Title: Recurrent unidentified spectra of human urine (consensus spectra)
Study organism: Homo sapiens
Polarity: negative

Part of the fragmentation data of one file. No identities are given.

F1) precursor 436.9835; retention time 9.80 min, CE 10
206.996[100] 208.000[5] 436.983[18]

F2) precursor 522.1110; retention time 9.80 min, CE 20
206.996[100] 207.999[5] 314.106[17] 315.109[2]

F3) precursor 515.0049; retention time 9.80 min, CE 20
166.050[3] 246.007[100] 247.010[6]

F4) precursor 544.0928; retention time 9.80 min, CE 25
206.996[2] 314.106[100] 315.109[11]

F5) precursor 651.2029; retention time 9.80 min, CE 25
314.106[100] 315.109[10]

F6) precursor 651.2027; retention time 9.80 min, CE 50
79.955[7] 93.033[2] 234.148[100] 235.152[10] 314.105[72] 315.109[7]

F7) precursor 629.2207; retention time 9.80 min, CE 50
79.956[7] 93.033[2] 234.149[100] 235.152[9] 314.106[88] 315.109[9]

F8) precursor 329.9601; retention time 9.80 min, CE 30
79.956[9] 145.061[4] 164.035[100] 164.917[19] 165.038[7] 222.008[12] 247.987[7] 248.973[3] 250.003[16] 265.998[47] 267.001[4] 315.005[2] 329.960[3]

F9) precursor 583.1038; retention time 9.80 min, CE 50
79.956[6] 124.039[3] 166.049[100] 167.053[5] 234.149[51] 235.152[5] 246.006[16] 314.106[28] 315.109[3]

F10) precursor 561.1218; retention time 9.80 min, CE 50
124.039[3] 166.049[100] 167.053[6] 246.007[15]

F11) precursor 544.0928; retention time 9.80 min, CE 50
79.956[8] 93.033[2] 234.149[100] 235.152[11] 314.106[60] 315.109[7]

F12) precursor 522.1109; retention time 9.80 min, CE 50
71.049[16] 79.956[43] 80.964[26] 87.044[2] 99.044[3] 127.039[25] 179.001[11] 206.996[100] 207.999[5] 234.149[27] 235.152[3] 314.106[27] 315.109[3]

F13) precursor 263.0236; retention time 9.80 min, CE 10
79.957[1] 145.062[2] 183.066[1] 248.000[1] 263.023[100]

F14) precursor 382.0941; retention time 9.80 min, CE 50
79.956[8] 93.034[6] 234.149[100] 235.153[12] 314.106[21] 315.109[2]

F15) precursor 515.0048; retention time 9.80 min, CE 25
166.050[9] 246.007[100] 247.010[6]

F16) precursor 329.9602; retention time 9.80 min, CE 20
164.035[14] 164.917[4] 222.008[3] 247.987[4] 248.973[3] 250.003[5] 263.103[2] 265.998[100] 267.001[8] 283.070[2] 329.960[48]

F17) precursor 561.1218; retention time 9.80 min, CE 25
166.050[6] 246.007[100] 247.010[6]

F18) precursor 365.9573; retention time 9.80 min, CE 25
96.959[7] 113.023[3] 145.930[4] 164.035[2] 166.050[19] 174.955[2] 246.007[100] 247.010[7] 303.900[3]

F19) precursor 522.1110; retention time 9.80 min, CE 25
206.996[100] 207.999[5] 314.106[18]

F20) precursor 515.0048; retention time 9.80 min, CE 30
166.050[28] 246.007[100] 247.010[6]

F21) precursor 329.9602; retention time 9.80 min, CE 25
79.956[4] 145.061[3] 164.035[58] 164.917[13] 165.038[4] 222.008[7] 247.987[9] 248.973[3] 250.003[13] 265.998[100] 267.001[8] 315.006[3] 329.960[17]

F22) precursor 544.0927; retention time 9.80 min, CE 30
206.996[2] 314.106[100] 315.109[11]

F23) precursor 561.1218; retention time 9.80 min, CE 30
166.050[17] 246.007[100] 247.010[6]

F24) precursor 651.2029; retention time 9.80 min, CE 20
314.106[100] 315.109[10] 651.202[8]

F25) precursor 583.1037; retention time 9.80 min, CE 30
166.049[17] 246.007[100] 247.010[6] 314.106[79] 315.109[8]

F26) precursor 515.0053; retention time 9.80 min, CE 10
246.007[100] 247.011[6] 515.005[8]

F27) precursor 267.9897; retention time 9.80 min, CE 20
79.957[48] 164.035[100] 165.042[7] 200.880[3] 204.027[20] 220.977[3] 221.842[5] 221.986[6] 222.989[7] 223.986[15] 267.990[52]

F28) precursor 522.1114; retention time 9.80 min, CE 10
206.996[100] 208.000[4] 314.107[15] 522.111[14]

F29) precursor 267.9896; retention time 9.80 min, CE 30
79.957[69] 149.011[2] 150.019[6] 164.035[100] 165.042[23] 204.027[4] 220.978[2] 221.842[3] 221.986[6] 222.989[6] 223.986[6] 267.990[4]

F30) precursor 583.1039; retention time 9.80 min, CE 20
246.007[100] 247.010[6] 314.106[65] 315.109[7]
